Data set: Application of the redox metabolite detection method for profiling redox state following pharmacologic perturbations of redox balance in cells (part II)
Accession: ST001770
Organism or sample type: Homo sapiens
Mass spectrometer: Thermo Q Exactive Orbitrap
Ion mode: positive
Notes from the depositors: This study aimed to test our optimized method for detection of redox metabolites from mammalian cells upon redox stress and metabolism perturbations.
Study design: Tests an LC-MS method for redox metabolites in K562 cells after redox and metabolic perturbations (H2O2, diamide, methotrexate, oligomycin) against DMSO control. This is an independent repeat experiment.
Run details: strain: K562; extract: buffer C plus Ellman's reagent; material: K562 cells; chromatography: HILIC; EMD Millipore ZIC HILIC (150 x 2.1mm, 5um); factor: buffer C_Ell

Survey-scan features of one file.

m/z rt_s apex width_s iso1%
149.117 717 5.1e4 24 -
339.263 720 8.7e5 104 -
194.084 720 4.3e5 156 -
262.050 720 3.0e5 65 -
528.941 720 2.5e5 28 -
383.399 720 1.8e5 133 23
626.901 720 1.7e5 15 -
322.076 720 1.5e5 11 -
620.897 720 1.5e5 15 -
241.154 720 1.3e5 156 -
618.323 720 9.7e4 17 -
705.937 720 8.7e4 11 -
448.362 720 8.3e4 91 -
358.233 720 8.2e4 68 -
285.183 720 6.3e4 9 -
172.097 720 6.1e4 144 -
245.076 722 1.0e6 15 12
506.958 722 7.2e5 30 -
524.955 722 5.6e5 15 17
604.921 722 3.8e5 22 23
520.970 722 2.8e5 15 25
279.158 722 1.9e5 538 -
528.924 722 1.5e5 15 -
240.142 722 1.4e5 200 -
540.933 722 1.1e5 15 -
212.081 722 6.2e4 9 -
231.061 722 6.0e4 15 -
139.018 722 5.8e4 70 -
287.221 722 5.8e4 20 -
171.100 722 5.4e4 37 -
733.038 722 5.3e4 9 -
499.002 724 9.4e5 17 12
523.971 724 7.1e5 17 23
444.031 724 4.0e5 28 13
563.948 724 3.4e5 15 -
968.942 724 3.3e5 13 29
990.915 724 2.5e5 15 31
422.035 724 2.0e5 17 -
277.031 724 2.0e5 20 -
522.921 724 1.8e5 15 -
212.087 724 1.8e5 22 -
288.083 724 1.4e5 17 -
184.064 724 1.3e5 26 -
400.243 724 9.3e4 87 -
399.346 724 5.3e4 54 -
123.117 724 5.0e4 11 -
214.090 726 1.0e6 35 9
259.021 726 6.7e5 17 7
405.008 726 2.2e5 20 -
97.029 726 1.7e5 22 -
212.084 726 1.7e5 35 -
214.099 726 1.6e5 39 -
322.089 726 1.5e5 15 -
637.915 726 1.5e5 13 -
258.073 726 1.2e5 17 -
97.027 726 1.1e5 20 -
530.033 726 1.0e5 20 -
204.086 726 1.0e5 20 -
218.974 726 9.8e4 13 -
202.997 726 9.5e4 11 -
289.139 726 8.9e4 72 -
985.968 726 8.7e4 11 -
213.015 726 8.1e4 13 -
337.007 726 8.0e4 13 -
252.062 726 7.1e4 9 -
383.217 726 5.9e4 81 -
225.071 726 5.9e4 22 -
152.056 726 5.7e4 35 -
233.654 726 5.2e4 11 -
338.039 728 8.3e5 13 7
621.938 728 6.2e5 13 19
176.994 728 6.0e5 13 -
277.198 728 6.0e5 536 -
243.026 728 5.6e5 15 -
225.015 728 4.3e5 15 -
417.969 728 3.7e5 20 -
212.043 728 2.1e5 17 -
724.072 728 1.5e5 9 -
338.029 728 1.3e5 13 -
207.005 728 1.3e5 15 -
776.949 728 1.2e5 15 -
109.028 728 9.5e4 17 -
137.983 728 9.4e4 9 -
325.042 728 8.2e4 15 -
798.923 728 6.6e4 11 -
212.081 728 6.1e4 9 -
190.034 728 5.9e4 15 -
200.184 728 5.0e4 11 -
724.871 728 4.9e4 11 -
193.034 730 4.7e5 11 -
314.963 730 3.6e5 17 -
127.039 730 3.2e5 17 -
139.002 730 3.1e5 11 -
175.023 730 2.9e5 11 -
386.060 730 2.7e5 13 -
147.029 730 2.5e5 11 -
264.071 730 2.3e5 13 -
129.018 730 1.8e5 13 -
142.938 730 1.4e5 22 -
244.190 730 1.1e5 213 -
